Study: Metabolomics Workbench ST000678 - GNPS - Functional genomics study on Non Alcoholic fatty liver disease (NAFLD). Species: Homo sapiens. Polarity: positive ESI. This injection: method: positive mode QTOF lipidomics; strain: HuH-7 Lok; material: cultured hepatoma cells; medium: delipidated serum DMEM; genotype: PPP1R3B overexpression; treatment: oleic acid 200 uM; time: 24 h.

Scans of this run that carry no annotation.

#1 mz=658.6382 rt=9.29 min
360.3495 135
640.6246 999
658.6429 491

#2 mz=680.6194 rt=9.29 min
264.2696 6
265.2721 9
292.3000 7
293.3030 9
439.2006 6
495.2608 29
551.3292 33
607.3890 43
644.6572 10
662.6684 136
663.4510 135
678.4533 6
680.6190 999

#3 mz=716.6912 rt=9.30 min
59.0618 261
285.2534 35
369.3546 60
575.5003 999
601.5220 76
609.2524 154
609.2751 51
681.5829 27
681.5985 81
681.6262 54
698.5889 55
698.6971 110
699.4155 82
699.5421 165
699.5888 475

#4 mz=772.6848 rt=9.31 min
184.0733 98
271.2357 42
289.2564 31
363.2928 61
395.3486 68
445.3418 27
449.3949 251
451.4254 45
631.5519 132
631.5850 85
657.5841 22
737.6372 564
754.6958 56
754.7187 40
754.7488 26
755.6390 141
755.6674 160
772.6781 999

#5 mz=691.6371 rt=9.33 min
285.2549 22
301.1399 307
327.3077 20
409.3788 94
413.2645 999

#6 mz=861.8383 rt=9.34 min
88.1123 80
549.4817 50
550.4908 91
561.4744 102
562.4547 82
563.4650 72
575.4999 82
576.5001 64
577.5167 77
578.5132 69
589.5172 123
591.4971 63
602.5202 111
603.5380 118
604.5405 54
843.7426 71
844.7186 223
861.8318 999

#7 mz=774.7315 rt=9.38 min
184.0737 19
236.2372 21
264.2659 73
266.2852 15
284.2922 25
502.4977 57
504.5138 26
505.4258 70
507.4407 24
519.4481 19
522.5214 458
531.4404 19
540.5364 86
545.4492 18
739.6473 41
756.7197 591
757.6569 25
774.7285 999

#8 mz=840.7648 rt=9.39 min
313.2730 30
521.4589 39
549.4846 703
551.5027 999
552.4958 30
553.5087 37
565.4922 36
566.4872 57
567.4895 76
577.5200 21
579.5313 41
805.7275 96
823.7393 176
840.7543 803

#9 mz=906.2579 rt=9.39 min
207.0326 9
221.0841 32
266.9989 9
281.0500 37
295.0992 12
341.0158 44
355.0676 118
400.9837 10
415.0340 14
429.0865 181
503.1116 12
577.1215 10
589.5203 41
603.5276 33
605.5156 9
651.1450 10
871.7582 22
906.2559 999

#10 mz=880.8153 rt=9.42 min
549.4861 47
563.4999 999
565.5153 103
575.4994 292
577.5168 488
579.5186 32
580.4924 33
581.5077 42
589.5138 277
591.5330 536
592.5316 40
593.5352 52
603.5344 102
604.5406 94
605.5446 37
607.5218 31
845.7557 456
863.7593 368

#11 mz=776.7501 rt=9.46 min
477.3921 329
479.4067 351
491.4103 178
494.4911 380
505.4228 672
507.4390 241
512.5026 115
519.4398 252
520.5039 137
522.5232 999
533.4543 341
540.5311 337
545.4537 136
547.4702 149
561.4876 205
573.4882 144
575.5014 113
758.7332 578

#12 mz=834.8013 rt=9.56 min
88.1129 196
285.2390 21
313.2720 26
339.2895 25
521.4565 172
534.4875 174
535.4315 21
535.4902 343
547.4715 156
549.4879 999
551.5035 53
561.4521 32
563.4716 31
563.5165 21
575.5021 225
577.5207 93
603.5297 52
817.7450 400

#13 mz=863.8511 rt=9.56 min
88.1128 93
549.4910 31
550.4868 65
563.4692 180
564.4697 266
565.4843 58
575.5027 45
576.5043 51
577.5159 72
578.5178 62
591.5297 114
592.4979 28
603.5327 266
604.5359 729
758.7297 51
776.7474 39
846.7247 66
863.8452 999

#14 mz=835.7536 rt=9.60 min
88.1126 130
521.4517 111
522.4584 210
524.4736 80
534.4860 33
535.4883 159
536.4907 162
547.4664 40
548.4681 76
549.4847 528
550.4865 999
552.5022 101
562.4548 54
576.5091 109
577.5116 73
578.5176 143
790.7549 35
818.7409 478

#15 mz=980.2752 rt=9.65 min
147.0638 7
207.0309 11
221.0837 32
267.0013 6
281.0505 81
295.1015 14
341.0164 43
355.0678 84
369.1194 9
415.0361 22
429.0876 115
503.1031 106
963.2510 25
980.2750 999

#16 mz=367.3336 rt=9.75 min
88.1133 873
89.1166 271
117.0703 19
133.1002 34
145.1020 52
147.1168 28
157.1011 22
159.1160 50
161.1325 24
241.1931 23
301.2854 21
322.3108 31
367.3330 999

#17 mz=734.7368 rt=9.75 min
184.0732 133
185.0770 9
350.3735 25
366.3705 21
368.3925 44
369.3468 25
465.4332 16
698.7238 21
698.7612 11
716.7214 440
717.6128 13
734.7393 999

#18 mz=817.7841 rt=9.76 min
493.4239 123
494.4286 186
517.4246 119
518.4277 203
519.4410 97
520.4429 171
521.4551 70
522.4589 118
545.4561 317
546.4588 595
547.4708 601
548.4735 999
573.4879 121
574.4904 294
575.5017 93
576.5052 223
600.5049 61
800.6834 160

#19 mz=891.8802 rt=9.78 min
88.1134 156
522.5212 25
545.4531 12
546.4559 18
547.4706 13
576.5084 14
577.5187 32
578.5201 60
591.4990 32
592.4971 58
603.5344 30
604.5353 60
618.5155 22
622.4878 18
804.7778 119
809.6597 15
874.7537 36
891.8796 999

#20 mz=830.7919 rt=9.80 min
519.4376 186
522.5230 187
531.4391 390
533.4554 955
535.4658 140
545.4551 400
547.4686 400
548.5389 316
559.4709 999
561.4835 428
566.5458 129
573.4852 426
575.4988 269
587.4998 445
599.4998 156
601.5146 112
812.7793 247
813.6976 399

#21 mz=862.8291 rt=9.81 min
88.1134 734
339.2901 23
547.4736 25
549.4867 209
551.5004 36
562.5201 33
563.4659 76
563.5064 75
575.5002 999
577.5151 567
589.4860 40
591.5013 54
603.5317 699
845.7465 172

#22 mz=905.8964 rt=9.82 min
88.1137 31
102.1285 136
355.0710 71
429.0884 88
559.4728 99
560.4718 153
577.5250 30
603.5425 49
604.5296 81
605.5099 37
605.5418 87
606.5169 128
620.4775 31
636.5082 62
804.7721 44
823.6743 79
888.7201 66
905.8892 999

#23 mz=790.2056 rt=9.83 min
184.0711 26
313.2726 27
491.4007 22
491.4202 45
493.4238 90
495.4378 48
517.4253 198
519.4379 240
521.4539 999
523.4703 122
545.4556 126
547.4734 419
549.4916 132
573.4861 59
575.4861 25
605.5385 79
649.5197 48
773.6913 26

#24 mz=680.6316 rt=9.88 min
203.1797 22
259.2417 25
285.2569 21
327.3055 24
409.3819 128
439.2015 27
495.2642 175
551.3279 194
607.3906 291
663.4478 999
663.6066 23
680.6328 405

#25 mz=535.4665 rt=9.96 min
121.0990 19
147.1168 21
149.1324 16
175.1475 16
177.1645 20
197.0800 325
203.1801 20
215.1795 19
217.1933 17
237.1099 35
283.2461 28
285.2602 18
485.3434 21
503.3618 29
507.3800 16
517.3740 56
533.6849 22
535.4695 999

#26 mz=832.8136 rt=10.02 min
311.2571 55
507.4395 78
521.4556 102
533.4544 724
535.4700 587
547.4697 684
549.4866 76
559.4711 66
561.4852 999
563.5013 140
573.4867 270
575.5013 527
587.5012 146
589.5165 331
601.5172 238
603.5323 95
615.5332 51
815.7104 192

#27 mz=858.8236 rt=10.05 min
339.2886 60
533.4548 101
535.4683 89
547.4709 306
559.4711 630
561.4865 999
563.5019 65
573.4869 646
575.5031 319
587.5025 977
589.5168 172
599.5012 101
601.5176 263
603.5335 127
615.5336 147
627.5314 62
823.7151 67
841.7273 386

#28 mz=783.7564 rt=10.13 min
482.4302 27
495.4395 81
496.4448 135
509.4550 519
510.4597 999
523.4705 182
524.4738 487
537.4860 264
538.4898 592
551.5010 157
552.5055 405
565.5165 38
566.5164 108

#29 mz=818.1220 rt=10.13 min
285.2425 68
311.2570 32
510.4499 51
519.4374 219
519.4560 130
521.4385 67
545.4516 201
547.4742 409
548.4939 95
549.4922 999
573.4843 62
573.4996 32
575.5008 316
575.5446 43
577.5255 124
601.5035 99
800.7877 76
801.6764 51

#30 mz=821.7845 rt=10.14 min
237.2216 52
313.2744 58
521.4553 551
522.4586 729
523.4699 161
524.4750 264
547.4712 402
548.4741 604
549.4852 718
550.4886 999
575.5023 382
576.5055 634
577.5179 198
578.5207 409
603.5342 94
604.5378 266
804.7149 132
819.1156 49

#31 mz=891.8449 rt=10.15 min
88.1134 814
89.1158 104
563.4922 30
577.5167 578
578.5220 999
579.5280 21
580.5363 55
591.4951 33
592.4986 41
603.5361 25
604.5347 91
605.5491 81
606.5522 196
618.5189 32
874.7553 154
888.9677 25

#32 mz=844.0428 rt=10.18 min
233.1842 45
311.2484 50
313.2722 47
519.4446 57
521.4592 211
544.5308 51
545.4549 180
547.4728 183
571.4681 154
571.4872 53
573.4885 360
575.5021 999
577.4996 68
577.5260 67
599.4979 100
601.5077 49
603.5599 54
827.6862 50

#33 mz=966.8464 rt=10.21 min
88.1132 108
573.4761 24
575.4896 6
575.5093 6
577.5173 41
601.5054 8
603.5414 14
627.5183 7
643.5270 9
653.5372 7
653.5566 11
667.5106 10
931.7751 6
949.7723 9
949.8489 8
966.8372 999

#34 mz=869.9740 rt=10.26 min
88.1127 223
233.1929 322
547.4694 802
571.4733 278
573.4860 277
573.5192 155
575.5040 217
577.5190 171
587.4821 596
599.4772 190
599.4901 190
599.5246 142
601.4877 174
601.5151 999
603.5410 887
839.7045 412
853.7234 680
866.9159 152

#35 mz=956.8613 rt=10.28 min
60.0839 5
88.1138 58
102.1290 258
672.4894 7
822.7361 6
939.7927 10
953.7986 7
956.8549 999

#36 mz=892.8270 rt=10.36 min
59.0629 9
88.1128 164
549.4850 16
550.4927 24
576.5145 11
577.5180 10
578.5259 25
579.5297 24
579.5552 10
605.5587 8
827.6652 7
832.7545 35
875.7642 8
875.8326 14
889.8989 15
892.8205 999

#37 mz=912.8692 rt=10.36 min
264.2676 99
303.2678 56
339.2876 67
561.4847 107
575.5018 698
587.5009 193
589.5168 232
601.5151 426
603.5314 153
612.6041 167
613.5175 999
615.5334 558
627.5319 237
629.5466 59
641.5476 596
877.7603 152
894.8594 878
895.7708 760

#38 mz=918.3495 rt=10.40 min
612.8834 137
613.8883 969
614.8937 144
918.3477 999

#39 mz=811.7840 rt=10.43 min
184.0725 25
509.4565 45
510.4573 72
523.4741 129
524.4708 217
537.4843 566
538.4886 999
551.4992 227
552.5059 537
565.5154 129
566.5214 241
580.5416 21

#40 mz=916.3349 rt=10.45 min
59.0634 9
590.5234 8
592.5260 11
605.5374 9
610.8737 35
611.8774 418
612.8837 376
613.8896 133
614.8906 17
615.5272 9
632.6301 11
633.6337 43
897.8876 12
898.7784 9
916.3378 999

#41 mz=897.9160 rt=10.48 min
549.4882 139
552.4960 164
563.5001 782
565.5276 157
573.4858 242
575.5041 999
577.5178 683
589.5109 624
591.5280 368
599.5046 136
601.5100 205
603.5336 624
615.5253 306
617.5582 156
627.5311 140
629.5338 135
862.7908 143
879.7960 134

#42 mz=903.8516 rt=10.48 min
576.5042 92
577.5110 243
578.5197 517
579.5240 635
580.5261 455
601.5157 116
602.5205 461
603.5247 921
604.5311 999
605.5398 654
606.5427 547
628.5366 96
629.5399 220
630.5453 268
631.5548 158
632.5596 143
868.7685 108
886.7844 490

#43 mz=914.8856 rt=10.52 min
339.2882 55
563.4998 82
575.4993 29
577.5161 86
589.5169 348
591.5319 160
601.5156 127
603.5317 616
615.5311 999
617.5479 181
627.5324 79
629.5479 300
641.5449 75
643.5630 66
655.5632 45
879.7770 60
896.8701 41
897.7869 307

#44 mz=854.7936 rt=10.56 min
549.4855 14
551.4944 72
552.5037 49
553.5046 105
554.5110 118
555.4849 10
555.5222 66
577.5170 81
578.5209 69
579.5189 126
580.5275 201
581.5287 143
582.5568 15
583.5378 18
837.7602 11
850.7720 15
850.8008 13
854.7974 999

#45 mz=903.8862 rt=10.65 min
265.2523 58
339.2891 59
575.5024 54
576.5059 94
577.5172 276
578.5197 389
601.5187 72
602.5213 144
603.5311 754
604.5349 999
605.5517 132
606.5471 233
629.5482 196
630.5513 351
631.5658 50
632.5679 122
868.7804 49
886.7899 316

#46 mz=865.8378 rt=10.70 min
538.4878 31
551.5043 44
552.5040 77
563.5039 201
564.5067 359
565.5187 543
566.5229 999
577.5187 469
578.5229 895
579.5334 93
580.5369 206
591.5350 456
592.5383 950
593.5501 56
594.5513 124
605.5475 81
606.5519 184
848.7709 44

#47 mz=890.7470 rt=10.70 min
265.2522 45
339.2898 27
563.5023 141
565.5182 115
575.5029 58
577.5178 365
579.5299 22
589.5181 299
591.5318 999
593.5443 45
603.5322 723
605.5480 326
617.5484 373
619.5641 102
631.5649 80
873.7911 124
887.9630 41

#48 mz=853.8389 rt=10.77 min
551.5036 291
552.5062 628
579.5336 478
580.5378 999
608.5676 41

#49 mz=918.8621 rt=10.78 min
591.5275 386
592.5372 225
593.5425 271
595.5538 103
603.5334 140
604.5397 255
605.5392 366
606.5528 114
616.5367 135
617.5474 275
618.5516 661
619.5599 999
630.5493 232
631.5607 429
633.5721 145
644.5752 132
645.5692 149
901.8082 257

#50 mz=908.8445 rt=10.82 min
577.5154 8
578.5128 14
579.5253 31
580.5277 36
581.5344 25
603.5311 17
604.5391 37
605.5396 117
606.5458 209
607.5529 263
608.5587 240
609.5624 160
632.5690 8
633.5717 22
634.5734 32
635.5751 19
891.8151 20
908.8416 999

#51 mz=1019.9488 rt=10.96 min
369.3498 341
603.5303 22
629.5370 10
631.5585 9
631.5830 9
651.6068 15
657.5746 16
709.6069 44
731.6670 12
737.6979 34
937.8226 53
961.8290 10
991.8748 39
1002.8686 12
1008.8323 12
1008.8664 13
1008.9016 16
1019.9435 999

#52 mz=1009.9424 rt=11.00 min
603.5341 146
604.5359 211
628.5364 88
630.5514 77
631.5656 260
632.5687 420
656.5682 80
657.5777 79
658.5835 151
681.5812 132
682.5828 274
684.6005 146
685.6108 192
686.6142 409
709.6107 303
710.6149 679
974.8585 116
992.8707 999

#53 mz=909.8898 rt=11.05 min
551.4918 53
577.5206 65
578.5205 156
579.5213 337
580.5261 278
581.5380 116
582.5382 88
605.5555 131
606.5495 456
607.5563 934
608.5580 999
609.5692 619
610.5728 446
633.5842 56
634.5779 149
635.5843 393
636.5843 357
663.6139 52

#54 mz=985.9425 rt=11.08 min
601.5168 172
602.5212 261
603.5323 374
604.5349 504
629.5479 235
630.5519 376
631.5641 146
632.5668 250
657.5795 194
658.5821 357
659.5945 288
660.5969 499
685.6093 643
686.6119 999
687.6286 154
688.6293 368
714.6448 214
968.8673 627

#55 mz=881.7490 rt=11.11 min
551.5005 72
552.5001 100
579.5303 523
580.5353 999
581.5310 35
607.5635 224
608.5685 572
625.5339 32

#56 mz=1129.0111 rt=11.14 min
339.2879 9
355.0681 13
429.0910 10
547.4722 53
549.4828 44
573.4865 91
575.4992 198
577.5191 115
601.5173 65
603.5350 134
811.7022 13
829.7237 165
846.7540 7
855.7414 88
857.7601 64
883.7590 18
1111.9851 34
1129.0057 999

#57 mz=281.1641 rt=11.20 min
121.0276 32
122.0321 28
149.0230 535
150.0267 797
151.0291 999
205.0871 39
206.0898 85
207.0912 173
281.1642 231

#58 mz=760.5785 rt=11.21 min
184.0735 186
243.2144 14
301.2891 32
369.3526 684
381.3493 28
383.3677 175
743.6688 74
760.5841 999

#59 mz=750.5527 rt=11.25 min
88.1129 70
363.3171 7
367.3421 26
368.3343 12
369.3351 10
369.3549 32
370.3530 121
371.3485 26
371.3662 12
715.6581 17
733.6498 10
733.6736 92
750.5587 999

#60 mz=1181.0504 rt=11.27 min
261.2245 12
339.2897 13
573.4843 19
575.5030 55
577.5161 15
599.4999 58
601.5224 47
603.5339 106
625.5199 13
627.5422 23
629.5476 40
855.7377 17
863.7374 14
881.7566 359
883.7637 13
907.7668 32
909.7906 14
1181.0380 999

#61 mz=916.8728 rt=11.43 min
296.3345 37
324.3590 40
339.2873 34
565.5478 40
575.4972 566
577.5149 50
589.5164 53
591.5326 127
603.5321 999
604.5312 35
615.5426 26
617.5450 454
629.5418 58
631.5630 72
643.5740 41
645.6079 35
856.6523 28
899.8043 53

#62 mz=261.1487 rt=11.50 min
98.9752 695
99.9844 279
139.9985 441
142.0352 999
158.9966 235
201.0651 396
201.0721 396
244.1764 291

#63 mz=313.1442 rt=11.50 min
71.0852 40
84.0800 36
91.0549 702
105.0688 24
149.0214 999
205.0824 323
208.1446 46
237.1144 37
239.0596 110
281.2433 27
313.1425 325

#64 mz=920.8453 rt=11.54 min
367.3350 29
369.3510 67
621.5583 999
623.5713 138
647.5746 41
649.5908 343
920.8410 981

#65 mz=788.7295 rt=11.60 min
184.0720 999
301.2870 44
369.3512 649
383.3681 233
603.5303 99
729.6653 68
788.7239 462

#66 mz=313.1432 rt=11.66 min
65.0402 26
88.1078 22
91.0549 849
123.9600 36
149.0209 999
149.0437 29
163.1447 20
177.0565 21
205.0840 295
239.0707 49
269.0321 98
296.2177 41
313.1400 418

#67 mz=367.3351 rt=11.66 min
88.1126 999
89.1156 363
322.3069 24
367.3349 205

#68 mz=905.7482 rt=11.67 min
369.3510 38
370.3489 26
577.5128 87
578.5203 115
603.5312 189
604.5325 482
605.5414 619
606.5498 999
623.5015 23
631.5615 59
632.5680 148
888.8064 67
905.7477 279

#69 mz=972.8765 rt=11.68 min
365.3190 19
369.3506 20
649.5872 148
673.5905 947
972.8738 999

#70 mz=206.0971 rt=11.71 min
82.0639 87
93.0336 23
105.9571 96
113.9729 39
119.0289 79
120.9378 27
122.0350 80
149.0228 509
150.0257 999
163.1256 123
164.9531 202
164.9605 140
171.1028 300
188.9907 199

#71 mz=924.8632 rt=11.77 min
369.3516 314
370.3568 135
371.3580 46
577.5297 47
599.5109 44
601.5182 322
603.5228 84
623.5774 165
624.5854 472
625.5217 196
625.5817 999
627.5309 165
649.6121 64
650.6008 131
651.6041 951
889.7561 48
907.7792 160
907.8406 79

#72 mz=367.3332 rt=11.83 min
88.1132 999
89.1161 326

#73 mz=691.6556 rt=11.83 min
301.1401 190
413.2641 622
691.6583 999

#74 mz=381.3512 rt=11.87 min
60.0844 32
102.1276 999
103.1307 518
147.1190 24
175.1479 22
187.1447 22
191.1792 20
203.1789 27
215.1711 23
271.2400 29
299.2721 121
311.2740 60
325.2889 27
381.3515 409
